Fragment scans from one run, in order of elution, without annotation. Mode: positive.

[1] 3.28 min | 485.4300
83.0874(7.0)
100.1135(45.8)
172.9788(2.5)
215.0321(4.0)
443.2392(3.3)
444.2584(24.3)
485.4290(100.0)

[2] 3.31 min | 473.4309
88.0784(6.2)
88.1131(26.3)
413.2673(100.0)
413.2927(10.1)
414.2769(9.7)
473.4319(36.5)

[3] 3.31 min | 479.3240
59.0630(34.9)
88.0770(1.9)
88.1138(37.3)
89.1170(9.2)
309.2085(2.2)
358.9638(1.9)
416.9374(1.5)
418.9572(1.5)
419.2318(1.5)
479.3253(100.0)

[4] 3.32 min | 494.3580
74.0998(54.2)
252.0604(2.3)
267.9590(9.4)
434.0218(6.0)
477.1870(12.6)
477.2656(9.4)
477.3118(3.1)
494.3576(100.0)

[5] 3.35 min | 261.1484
54.9884(5.0)
98.9760(100.0)
99.9803(20.3)
140.0013(27.7)
141.0038(16.6)
141.0394(5.2)
158.9971(13.7)
159.0311(21.0)
159.9991(14.7)
160.0352(21.6)
200.0536(4.6)
201.0267(8.7)
201.0560(10.3)
201.0667(12.3)
220.0579(5.9)
220.0907(5.9)
242.9450(5.1)

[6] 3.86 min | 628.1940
207.0328(6.9)
223.0636(24.7)
267.0002(22.1)
281.0509(20.9)
297.0841(7.1)
341.0186(20.9)
355.0703(95.4)
371.1016(100.0)
429.0876(16.4)
445.1217(27.5)
593.1600(8.2)
611.1683(5.7)
628.1953(65.0)

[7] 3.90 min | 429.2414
88.1115(3.7)
89.1176(1.4)
281.0215(2.5)
306.8986(0.9)
308.9344(6.9)
325.0103(7.1)
341.0160(15.9)
368.9413(0.9)
368.9712(2.8)
368.9903(2.8)
369.0132(1.9)
429.2421(100.0)

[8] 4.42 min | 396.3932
59.0634(100.0)
229.9654(4.3)
295.1890(5.9)
396.3939(88.2)

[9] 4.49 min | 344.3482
98.9840(18.4)
174.9912(11.0)
215.0234(8.4)
250.9978(17.9)
251.0485(5.8)
327.0079(28.5)
327.0804(100.0)
327.2017(6.5)
344.3507(50.1)

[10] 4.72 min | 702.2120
207.0306(3.3)
223.0641(14.4)
266.9984(11.1)
281.0503(17.1)
297.0825(7.8)
315.0941(2.7)
341.0177(28.4)
355.0708(58.3)
371.1013(56.2)
429.0884(42.5)
445.1208(37.5)
667.1785(13.4)
702.2125(100.0)

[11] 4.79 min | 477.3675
59.0634(33.7)
250.1751(2.6)
255.1168(2.1)
394.2142(2.6)
394.2400(1.9)
459.4000(2.8)
460.3140(1.4)
477.3695(100.0)

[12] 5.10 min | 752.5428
119.0817(3.1)
163.0799(1.6)
385.2934(2.5)
418.9621(3.2)
448.7608(2.0)
519.3522(5.8)
628.7168(1.6)
628.8672(2.4)
653.4344(1.6)
653.4453(4.0)
657.2246(3.2)
671.2461(8.6)
685.2649(2.5)
690.7842(3.7)
690.8665(5.0)
708.7695(2.5)
717.3079(4.2)
752.5440(100.0)

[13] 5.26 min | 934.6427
415.1720(4.9)
471.2360(6.3)
527.3002(10.5)
563.2266(3.0)
581.2384(5.8)
583.3618(2.6)
619.2891(2.9)
637.2996(9.2)
639.4189(1.3)
675.3533(6.8)
693.3611(13.1)
731.4120(8.9)
749.4229(21.7)
787.4733(2.0)
805.4874(6.6)
843.5360(2.0)
861.5449(2.4)
934.6376(100.0)

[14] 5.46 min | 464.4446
74.0981(100.0)
149.0241(17.8)
264.2733(38.1)
381.2160(12.6)
447.3501(61.6)
464.4396(20.9)

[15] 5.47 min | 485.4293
59.0625(38.6)
100.1118(2.8)
172.9782(8.6)
407.2582(5.6)
485.4345(100.0)

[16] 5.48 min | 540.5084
59.0632(20.7)
100.1146(3.5)
264.2652(4.5)
327.1995(11.3)
464.4419(3.0)
523.4158(3.2)
540.5126(100.0)

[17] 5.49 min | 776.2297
207.0322(1.3)
223.0618(5.4)
266.9969(3.8)
281.0502(13.9)
297.0824(3.7)
341.0183(13.1)
355.0686(28.3)
371.1010(28.5)
389.1134(3.2)
415.0351(2.4)
429.0876(18.4)
445.1220(20.7)
503.1044(10.7)
519.1345(7.0)
741.2032(12.9)
776.2355(100.0)

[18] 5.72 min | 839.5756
579.5338(100.0)
822.5551(12.1)

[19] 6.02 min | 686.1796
207.0326(4.1)
223.0630(9.6)
266.9976(11.5)
281.0517(22.5)
297.0824(8.7)
341.0206(3.8)
355.0696(81.4)
371.1009(65.4)
373.0771(4.4)
429.0903(10.7)
686.1861(100.0)

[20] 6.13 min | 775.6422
184.0734(23.1)
717.5917(100.0)
775.6443(15.6)

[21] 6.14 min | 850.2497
223.0610(2.4)
267.0021(4.0)
281.0497(12.5)
297.0850(4.2)
341.0191(13.5)
355.0709(40.9)
371.1039(24.3)
389.1069(3.1)
415.0418(5.3)
429.0918(11.0)
445.1208(15.8)
503.1068(3.3)
519.1454(3.0)
577.1339(3.9)
718.5978(2.4)
815.1988(9.7)
815.2294(3.6)
850.2512(100.0)

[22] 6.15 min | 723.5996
510.5264(1.7)
516.5208(1.6)
534.5346(1.3)
540.5347(11.0)
664.5251(29.7)
723.5950(100.0)

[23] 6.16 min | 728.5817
184.0724(35.6)
516.5288(4.6)
556.5050(27.7)
680.4935(47.4)
717.5892(100.0)
728.5723(53.8)

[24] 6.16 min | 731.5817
540.5537(6.1)
556.4976(18.7)
556.5309(12.5)
557.5122(12.5)
664.5128(13.6)
664.5455(6.8)
680.4835(19.9)
680.5175(13.8)
723.5676(24.9)
723.5952(100.0)
723.6285(10.7)
724.6211(24.9)
731.5711(50.0)

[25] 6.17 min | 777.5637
184.0733(19.8)
185.0755(5.8)
718.5893(18.2)
719.5932(100.0)
739.5730(6.8)
747.5569(5.3)
777.5648(8.0)

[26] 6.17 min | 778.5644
184.0721(16.7)
185.0787(10.9)
186.0773(5.7)
557.5208(5.5)
579.5447(8.3)
599.8676(5.7)
681.5297(10.1)
718.0022(4.1)
719.5928(18.6)
720.5967(100.0)
739.5731(13.1)
740.5775(22.9)
741.5968(4.2)
747.5370(8.3)
748.0593(6.8)
748.5479(9.8)
748.5783(9.0)
778.5686(51.4)

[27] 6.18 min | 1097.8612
556.5037(5.4)
680.4930(18.3)
739.5699(100.0)
1097.8536(66.5)

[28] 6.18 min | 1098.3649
556.5187(10.2)
557.5201(7.3)
680.4982(16.2)
681.5149(10.2)
739.5713(100.0)
740.5733(49.9)
1098.3716(81.0)

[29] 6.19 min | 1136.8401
184.0781(7.4)
680.4936(11.6)
717.5582(5.8)
717.5864(64.0)
739.5730(32.7)
740.5513(3.5)
740.5787(11.8)
741.5899(3.5)
1093.8116(5.7)
1105.8400(13.4)
1106.8481(4.3)
1136.8466(100.0)

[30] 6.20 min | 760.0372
184.0742(2.3)
579.5355(56.4)
581.3995(2.5)
715.4520(2.6)
716.5297(5.4)
760.0401(100.0)

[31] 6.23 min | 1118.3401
184.0736(15.7)
717.5904(100.0)
1118.3317(63.9)

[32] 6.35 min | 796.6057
198.9741(5.3)
262.0511(7.7)
327.2932(4.7)
579.5366(97.3)
580.5369(38.9)
701.2685(3.9)
737.4434(4.5)
796.5960(100.0)

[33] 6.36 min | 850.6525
579.5312(7.8)
730.4313(7.5)
739.5698(4.2)
789.4871(7.3)
790.4982(100.0)
850.6528(24.7)

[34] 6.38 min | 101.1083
55.0586(7.0)
56.0626(10.7)
59.0650(47.7)
60.0484(3.1)
83.0885(5.0)
84.0902(16.1)
101.1103(100.0)

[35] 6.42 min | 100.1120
53.0407(6.1)
55.0581(97.5)
83.0880(86.7)
100.1148(100.0)

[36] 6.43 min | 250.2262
67.0376(2.7)
124.0898(23.7)
125.1040(5.0)
150.1046(5.4)
166.1359(45.4)
167.1524(4.3)
171.1365(5.8)
208.1822(43.4)
233.1287(3.4)
233.2149(3.4)
250.2275(100.0)

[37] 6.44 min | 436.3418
149.0226(63.9)
167.0316(17.5)
271.9745(3.0)
279.1579(11.2)
391.2835(62.9)
400.1867(3.6)
436.3394(100.0)

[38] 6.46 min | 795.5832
579.5347(100.0)
778.5683(11.4)
795.5869(11.8)

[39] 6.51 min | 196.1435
69.9649(13.9)
69.9712(4.0)
71.9392(6.8)
113.9517(100.0)
154.9774(82.5)
196.1440(21.4)

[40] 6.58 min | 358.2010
152.0614(4.8)
229.0406(5.5)
256.9627(18.2)
341.0935(100.0)
358.2022(11.2)

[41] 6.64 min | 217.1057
54.9906(8.8)
98.9768(41.1)
115.9588(7.7)
156.9347(6.0)
156.9794(5.0)
157.0178(53.7)
158.0117(31.4)
175.9798(6.3)
217.1056(100.0)

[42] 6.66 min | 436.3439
149.0220(57.2)
167.0316(3.1)
167.0372(5.5)
213.9346(4.8)
271.9771(4.7)
279.1585(14.6)
391.2819(64.8)
436.3415(100.0)

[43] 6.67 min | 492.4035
100.1145(10.6)
101.1126(9.7)
102.1285(100.0)
149.0229(8.4)
251.0443(11.9)
307.1071(13.4)
363.1737(41.7)
397.0847(4.7)
419.2376(25.3)
475.3022(46.0)
475.3755(5.8)
475.3970(5.1)
492.4012(88.5)

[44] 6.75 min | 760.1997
184.0736(18.1)
207.0350(2.0)
223.0653(8.0)
266.9943(3.3)
281.0508(12.1)
297.0764(2.6)
341.0206(3.9)
355.0707(28.3)
371.1007(37.3)
429.0913(9.5)
445.1137(3.4)
579.5228(2.2)
760.2015(100.0)

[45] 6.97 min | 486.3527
88.1135(59.4)
259.9783(9.1)
260.0238(4.6)
321.9784(3.4)
399.2556(5.7)
486.3553(100.0)

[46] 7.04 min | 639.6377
88.1136(46.2)
264.2689(16.9)
282.2798(2.2)
516.5153(3.7)
534.5237(48.6)
552.5334(16.8)
639.6394(100.0)

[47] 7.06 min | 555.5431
264.2676(12.3)
265.2717(25.9)
266.2755(20.6)
267.2810(6.9)
519.5214(7.8)
535.5253(7.1)
537.5323(100.0)
555.5460(20.5)

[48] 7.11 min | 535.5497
252.2687(10.8)
253.2723(9.2)
264.2694(92.0)
265.2726(100.0)
282.2801(13.4)
283.2835(14.3)
505.5183(7.1)
517.5163(23.1)

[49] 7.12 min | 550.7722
100.1143(7.2)
534.5183(100.0)

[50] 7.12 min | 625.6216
74.0990(25.4)
264.2689(31.2)
282.2808(4.1)
516.5059(6.4)
534.5227(89.1)
552.5312(30.3)
625.6221(100.0)

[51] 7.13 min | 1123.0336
558.5511(6.9)
571.5143(17.2)
574.5004(6.0)
574.5205(5.6)
847.2727(100.0)
1123.0343(68.9)

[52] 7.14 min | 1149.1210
264.2677(5.5)
516.5160(7.1)
534.5241(100.0)
552.5356(81.2)
597.5910(16.7)
1104.0200(7.7)
1104.0735(13.3)

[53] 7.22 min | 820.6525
184.0736(12.6)
762.6001(100.0)
820.6533(17.7)

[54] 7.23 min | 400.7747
309.2064(100.0)
400.7706(6.0)

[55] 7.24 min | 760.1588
184.0714(23.2)
445.1866(36.1)
468.7548(14.8)
492.3214(22.8)
492.3404(100.0)
579.5184(61.8)
579.5333(86.5)
579.5490(94.7)
628.2503(25.7)
628.2786(8.6)
739.0258(27.9)
758.4974(56.6)

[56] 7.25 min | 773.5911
184.0728(14.7)
579.5397(4.3)
601.5164(11.1)
725.5074(12.0)
762.5984(100.0)
773.5826(20.0)

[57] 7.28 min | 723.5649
580.5384(25.3)
581.5405(20.5)
582.5444(100.0)
723.5615(80.7)

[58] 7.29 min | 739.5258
445.1991(2.2)
543.1854(4.8)
556.5068(2.9)
568.2161(6.6)
579.5331(40.7)
580.5633(1.8)
581.5387(2.7)
586.2213(13.8)
599.1975(2.4)
629.2732(3.3)
680.4879(3.2)
680.5154(1.6)
737.1683(2.8)
739.5281(100.0)

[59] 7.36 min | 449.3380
59.0631(55.4)
449.3403(100.0)

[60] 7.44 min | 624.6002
59.0646(32.8)
88.1133(64.2)
100.1084(17.1)
207.0364(6.1)
309.2044(33.8)
311.2875(15.1)
493.3505(23.7)
519.4564(14.6)
537.3098(29.7)
537.5358(89.1)
607.3828(100.0)

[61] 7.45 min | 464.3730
74.0977(100.0)
404.2815(11.8)

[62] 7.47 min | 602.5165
88.0762(9.3)
88.1130(100.0)
304.1888(4.0)

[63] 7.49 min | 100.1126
53.0420(4.7)
55.0577(100.0)
83.0873(71.2)
100.1138(91.8)

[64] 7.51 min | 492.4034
100.1125(4.4)
101.1097(5.1)
102.1288(100.0)
149.0261(4.0)
251.0461(11.0)
307.1104(11.5)
363.1731(31.5)
411.1048(5.3)
419.2363(17.9)
475.2975(43.0)
492.4052(65.3)

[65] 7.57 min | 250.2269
84.0780(1.7)
87.0480(6.4)
107.0583(1.9)
107.0645(5.7)
111.0431(1.9)
124.0857(26.0)
125.1068(2.0)
166.1351(35.1)
208.1826(39.6)
250.2285(100.0)

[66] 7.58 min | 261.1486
98.9770(100.0)
99.9803(11.3)
99.9887(12.9)
140.0017(28.6)
141.0110(26.8)
141.0437(11.5)
158.9875(8.1)
159.0341(44.4)
160.0003(36.7)
160.0348(20.4)
201.0674(13.7)

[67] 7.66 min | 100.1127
53.0413(4.1)
55.0573(100.0)
83.0876(84.9)
100.1143(99.5)

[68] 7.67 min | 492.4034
100.1130(4.6)
101.1099(10.5)
102.1273(100.0)
307.1091(14.7)
363.1797(40.1)
383.0508(6.6)
419.2426(9.4)
419.2563(5.2)
475.2987(28.7)
492.4051(99.9)

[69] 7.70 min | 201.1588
75.0593(22.3)
87.9340(7.2)
98.9769(60.4)
99.9787(20.6)
100.0785(36.1)
100.9579(44.0)
117.1054(11.1)
118.9426(33.7)
141.0392(12.2)
159.1074(19.5)
159.1172(19.5)
159.9697(100.0)
201.1608(92.8)

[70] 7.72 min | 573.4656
59.0630(25.7)
573.4670(100.0)

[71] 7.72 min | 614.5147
100.1132(25.2)
133.0789(2.6)
267.0094(4.5)
281.0141(10.2)
295.0280(2.9)
309.0822(10.2)
429.2310(7.4)
489.0600(3.6)
521.2624(1.8)
532.3433(5.6)
549.3354(2.5)
563.3408(16.6)
579.3732(11.8)
597.3977(8.7)
614.5167(100.0)

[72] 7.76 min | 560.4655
59.0639(1.1)
143.0140(4.1)
370.3470(2.6)
543.4440(12.8)
560.4736(100.0)

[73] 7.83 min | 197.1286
84.0810(21.6)
88.1170(22.1)
113.0367(100.0)
113.9499(43.2)
114.9483(14.0)
114.9555(89.6)
155.0478(9.8)
155.9751(55.5)

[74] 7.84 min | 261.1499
98.9757(100.0)
99.9808(28.5)
140.0019(29.2)
141.0050(9.0)
158.0596(11.2)
158.9923(8.9)
159.0322(18.3)
159.9685(8.3)
160.0011(7.7)
160.0342(20.0)
177.0639(11.8)
200.0557(4.2)
201.0051(4.2)
201.0206(4.2)
201.0645(22.7)

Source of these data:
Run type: standard
Method: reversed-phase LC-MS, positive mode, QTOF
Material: lipid standards
Project: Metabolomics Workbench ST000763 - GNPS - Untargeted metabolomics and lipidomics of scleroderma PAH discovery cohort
